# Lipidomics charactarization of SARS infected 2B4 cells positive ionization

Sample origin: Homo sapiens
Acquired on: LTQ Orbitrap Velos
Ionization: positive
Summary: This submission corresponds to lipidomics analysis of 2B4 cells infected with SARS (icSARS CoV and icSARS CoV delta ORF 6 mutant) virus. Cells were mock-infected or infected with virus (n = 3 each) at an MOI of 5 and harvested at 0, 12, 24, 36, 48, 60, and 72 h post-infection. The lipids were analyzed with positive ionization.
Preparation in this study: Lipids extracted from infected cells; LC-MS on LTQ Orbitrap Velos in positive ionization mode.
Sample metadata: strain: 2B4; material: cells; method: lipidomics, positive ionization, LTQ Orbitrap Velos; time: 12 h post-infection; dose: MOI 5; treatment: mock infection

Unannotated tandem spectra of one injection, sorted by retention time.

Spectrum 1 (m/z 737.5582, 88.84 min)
strong (>30%): 263.253 613.736 664.608 677.617 719.006 719.857
medium (5-30%): 247.202 439.514 552.422 590.028 600.534 663.500 694.129 720.712

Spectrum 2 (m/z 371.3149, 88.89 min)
strong (>30%): 147.089 241.138 259.185
medium (5-30%): 111.110 128.983 353.380 355.157
weak (<5%): 177.128 283.282 327.377

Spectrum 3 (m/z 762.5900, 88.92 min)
strong (>30%): 184.013
medium (5-30%): 185.079 186.183 577.591 621.575 719.609 744.660 745.629
weak (<5%): 378.251 489.135 491.743 506.482 519.677 583.487

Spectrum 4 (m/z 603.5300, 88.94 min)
strong (>30%): 265.286 341.293 529.612 585.624
medium (5-30%): 135.080 247.293 267.264 319.289 321.308 339.254 366.061 544.464 547.370 586.578

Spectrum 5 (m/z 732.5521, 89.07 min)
strong (>30%): 184.035
medium (5-30%): 591.705 714.480 715.620
weak (<5%): 459.445 519.456 608.612

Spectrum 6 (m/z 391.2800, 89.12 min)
strong (>30%): 148.990 195.060 261.188 279.129 373.374
medium (5-30%): 133.132 167.088 177.189 275.139 285.314 292.354 309.174 331.272 345.401

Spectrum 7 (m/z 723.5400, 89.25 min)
strong (>30%): 599.635
medium (5-30%): 364.292 365.216 577.605 597.497 625.718 664.542 705.794 706.497
weak (<5%): 171.120 249.237 587.444 611.705 688.605

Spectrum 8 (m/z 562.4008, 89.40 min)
strong (>30%): 544.583 545.583
medium (5-30%): 165.096 167.132 246.224 256.275 259.272 281.312 326.286 437.432 475.830 477.129 498.018 502.574

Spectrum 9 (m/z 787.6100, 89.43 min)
strong (>30%): 184.024
medium (5-30%): 185.096 544.557 545.610 605.790 606.523 647.553 663.625 675.482 729.749 744.503 769.757 770.618
weak (<5%): 503.440

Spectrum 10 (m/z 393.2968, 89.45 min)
strong (>30%): 281.253 333.232 365.297 375.398
medium (5-30%): 149.155 179.146 239.189 243.937 269.191 292.959 315.334 335.242 337.360 361.283

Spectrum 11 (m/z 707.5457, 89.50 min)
strong (>30%): 184.090 185.023
medium (5-30%): 447.443 513.564 561.716 580.378 581.388 583.595 592.473 595.775 609.792 637.821 689.752 695.885

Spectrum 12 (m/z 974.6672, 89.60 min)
strong (>30%): 627.672 843.704 939.544
medium (5-30%): 303.154 443.492 655.679 703.950 731.864 757.640 827.924 831.701 859.426 887.855 955.390

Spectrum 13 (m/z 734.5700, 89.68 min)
strong (>30%): 184.014
medium (5-30%): 184.965 716.706
weak (<5%): 603.611 636.559 674.373 717.716

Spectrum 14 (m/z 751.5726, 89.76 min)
strong (>30%): 364.236 365.277 390.385 391.353 627.697 733.747
medium (5-30%): 361.227 362.300 387.330 467.322 507.607 653.614 708.707 734.938

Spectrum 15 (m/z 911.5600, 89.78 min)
strong (>30%): 282.967 651.584
medium (5-30%): 509.287 629.701 649.573 650.677
weak (<5%): 627.718 628.895 669.598 826.732 894.011

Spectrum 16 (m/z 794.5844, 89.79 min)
strong (>30%): 184.073
medium (5-30%): 198.975 523.471 549.483
weak (<5%): 95.086 97.100 109.101 123.116 132.138 151.814 194.211 461.671 672.433 690.272

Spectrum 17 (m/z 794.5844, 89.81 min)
strong (>30%): 521.453 523.536 549.552 653.698 735.626
medium (5-30%): 184.100 199.028 457.308 495.483 509.657 535.458 537.552 551.541 776.546

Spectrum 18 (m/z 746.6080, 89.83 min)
strong (>30%): 184.021 605.638 703.489
medium (5-30%): 463.210 481.410 623.673 704.624 728.826 729.684
weak (<5%): 184.927 491.487 622.581 661.687 734.638

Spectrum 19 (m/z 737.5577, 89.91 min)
strong (>30%): 263.307 719.780
medium (5-30%): 203.206 301.275 344.286 453.289 455.292 519.190 550.296 611.472 613.711 714.411 719.179 720.992

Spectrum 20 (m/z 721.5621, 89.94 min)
strong (>30%): 184.088 595.358 597.645 606.540 661.436 703.701
medium (5-30%): 469.494 592.614 596.750 605.692 634.607 677.740 704.485 709.929

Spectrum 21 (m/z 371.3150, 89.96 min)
strong (>30%): 146.989 241.192 259.144
medium (5-30%): 129.069 353.306 355.035
weak (<5%): 111.093 177.164 219.259 268.101 327.240

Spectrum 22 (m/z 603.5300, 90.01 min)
strong (>30%): 265.287 341.374 585.498 603.539
medium (5-30%): 149.144 247.272 267.319 319.341 321.282 333.282 339.335 445.391 529.651 586.523

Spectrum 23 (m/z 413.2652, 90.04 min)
strong (>30%): 301.162
medium (5-30%): 95.116 129.042 177.191 255.230 257.191 260.136 275.199 285.263 299.347 309.004 367.331 395.318 396.276
